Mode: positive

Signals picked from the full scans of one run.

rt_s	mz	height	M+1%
890	466.264	2.0e1	-
890	302.984	1.6e1	-
890	565.564	1.1e1	-
890	186.983	4.5e1	-
890	564.552	3.1e1	-
890	538.539	2.5e1	49
890	562.546	2.4e1	-
890	548.518	2.3e1	-
890	525.533	1.8e1	-
890	633.603	1.4e1	-
890	527.559	8.1e0	-
891	508.492	3.3e1	-
891	622.615	2.7e1	-
891	536.523	2.4e1	-
891	468.466	2.3e1	-
891	554.560	1.7e1	-
891	648.656	1.7e1	-
891	542.439	1.5e1	-
891	448.265	1.5e1	-
892	520.489	2.8e1	-
892	578.568	2.4e1	-
892	480.460	3.0e1	-
892	620.620	2.9e1	-
892	550.538	2.6e1	-
892	608.627	2.2e1	-
893	282.283	3.0e1	-
893	532.484	2.1e1	-
893	596.636	2.0e1	-
893	546.503	1.9e1	-
893	125.967	1.3e1	-
893	530.484	1.1e1	-
893	456.470	8.1e0	-
893	284.916	4.5e1	-
893	241.887	2.8e1	-
893	518.476	1.7e1	-
893	258.909	1.4e1	-
893	478.447	1.3e1	-
893	543.207	1.2e1	-
893	172.999	9.1e0	-
894	630.612	1.5e1	-
894	314.279	1.3e1	-
894	160.983	9.1e0	-
894	453.792	2.7e1	-
894	660.663	2.2e1	-
894	598.557	1.2e1	-
895	313.280	5.7e1	-
895	643.610	1.2e1	-
895	483.274	9.1e0	-
896	492.462	2.2e1	-
896	593.595	1.7e1	-
896	113.964	1.5e1	-
896	567.569	1.5e1	-
896	658.642	1.4e1	-
896	454.442	1.4e1	-
896	484.502	1.4e1	-
896	586.538	1.4e1	-
896	597.619	1.1e1	-
896	447.258	5.7e1	-
896	270.100	2.0e1	-
896	605.591	1.1e1	-
896	690.707	1.1e1	-
896	452.419	1.0e1	-
896	500.508	8.1e0	-
897	496.496	3.3e1	-
897	241.892	3.0e1	-
897	538.544	2.9e1	-
897	576.560	2.5e1	-
897	614.563	1.3e1	-
897	167.991	1.2e1	-
897	637.315	1.0e1	-
897	536.529	3.3e1	-
897	568.587	2.6e1	-
897	630.599	2.0e1	-
897	647.632	1.6e1	-
897	579.575	1.2e1	-
897	112.970	8.3e0	-
897	575.498	8.1e0	-
898	480.464	2.4e1	-
898	646.628	2.2e1	-
898	670.627	1.2e1	-
898	682.626	8.2e0	-
898	700.675	8.1e0	-
898	510.516	4.2e1	-
898	223.993	3.4e1	-
898	524.526	3.2e1	-
898	632.617	2.2e1	-
898	100.960	1.9e1	-
898	114.019	1.8e1	-
898	664.696	1.8e1	-
898	539.536	1.3e1	-
898	591.575	1.3e1	-
898	670.674	1.2e1	-
898	561.527	1.1e1	-
899	592.583	3.4e1	-
899	536.529	3.3e1	-
899	534.520	2.7e1	-
899	558.501	1.8e1	-
899	555.567	1.2e1	-
899	494.480	3.6e1	-
899	562.540	3.4e1	-
899	608.624	3.3e1	-
899	467.284	2.1e1	-
899	565.546	1.8e1	-
899	541.550	1.1e1	-
900	620.629	3.2e1	-
900	674.663	2.5e1	-
900	537.521	1.8e1	-
900	182.197	1.5e1	-
900	512.529	2.3e1	-
900	672.667	1.5e1	-
900	113.520	1.4e1	-
900	246.883	1.4e1	-
900	567.582	1.2e1	-
900	542.214	1.2e1	-
900	154.969	1.1e1	-
901	566.568	3.8e1	-
901	142.993	3.5e1	-
901	648.648	2.5e1	-
901	509.496	1.7e1	-
901	573.532	1.3e1	-
901	539.195	2.8e1	-
901	637.645	2.0e1	-
901	638.692	1.3e1	-
902	632.609	3.2e1	-
902	618.610	3.1e1	-
902	564.552	3.0e1	-
902	492.464	2.7e1	-
902	244.891	2.0e1	-
902	165.997	4.9e1	-
902	540.562	3.0e1	-
902	215.899	1.5e1	-
902	656.655	1.2e1	-
902	207.024	1.0e1	-
903	101.072	5.3e1	-
903	534.518	3.3e1	-
903	620.609	2.9e1	-
903	314.281	2.5e1	-
903	158.986	1.7e1	-
903	497.505	1.5e1	-
903	124.968	1.5e1	-
903	495.497	1.4e1	-
903	478.438	1.4e1	-
903	284.917	5.6e1	-
903	146.981	2.8e1	-
903	482.481	2.6e1	-
903	470.475	1.9e1	-
903	678.696	1.8e1	-
904	284.913	4.7e1	-
904	622.626	2.9e1	-
904	146.985	2.3e1	-
904	466.448	2.0e1	-
904	504.454	1.5e1	-
904	247.883	1.5e1	-
904	641.119	1.2e1	-
904	665.688	1.0e1	-
904	524.520	3.5e1	-
904	607.605	2.5e1	-
904	686.655	1.8e1	-
904	466.274	1.7e1	-
904	476.441	9.1e0	-
904	102.091	9.1e0	-
905	610.632	2.6e1	-
905	140.964	2.0e1	-
905	380.336	1.6e1	-
905	111.591	8.1e0	-
905	496.494	4.5e1	-
905	637.670	1.6e1	-
905	102.131	1.2e1	-
905	928.261	1.1e1	-
905	683.627	1.0e1	-
906	447.255	3.8e1	-
906	580.592	3.5e1	54
906	156.992	2.7e1	-
906	652.670	2.1e1	-
906	498.511	2.0e1	-
906	137.966	1.6e1	-
906	625.654	1.5e1	-
906	538.546	4.4e1	-
906	101.009	3.9e1	-
906	256.919	3.1e1	-
906	582.608	2.9e1	-
906	481.457	1.5e1	-
907	636.651	3.8e1	-
907	507.472	1.7e1	-
907	101.967	1.4e1	-
907	466.458	1.3e1	-
907	562.547	3.3e1	-
907	102.509	2.0e1	-
907	575.530	1.2e1	-
907	113.518	1.2e1	-
908	520.494	3.0e1	-
908	241.895	2.5e1	-
908	602.568	2.1e1	-
908	511.518	2.0e1	-
908	526.537	2.9e1	-
908	525.522	2.6e1	-
908	498.500	2.5e1	-
908	113.969	2.5e1	-
908	567.584	1.8e1	-
908	643.613	1.6e1	-
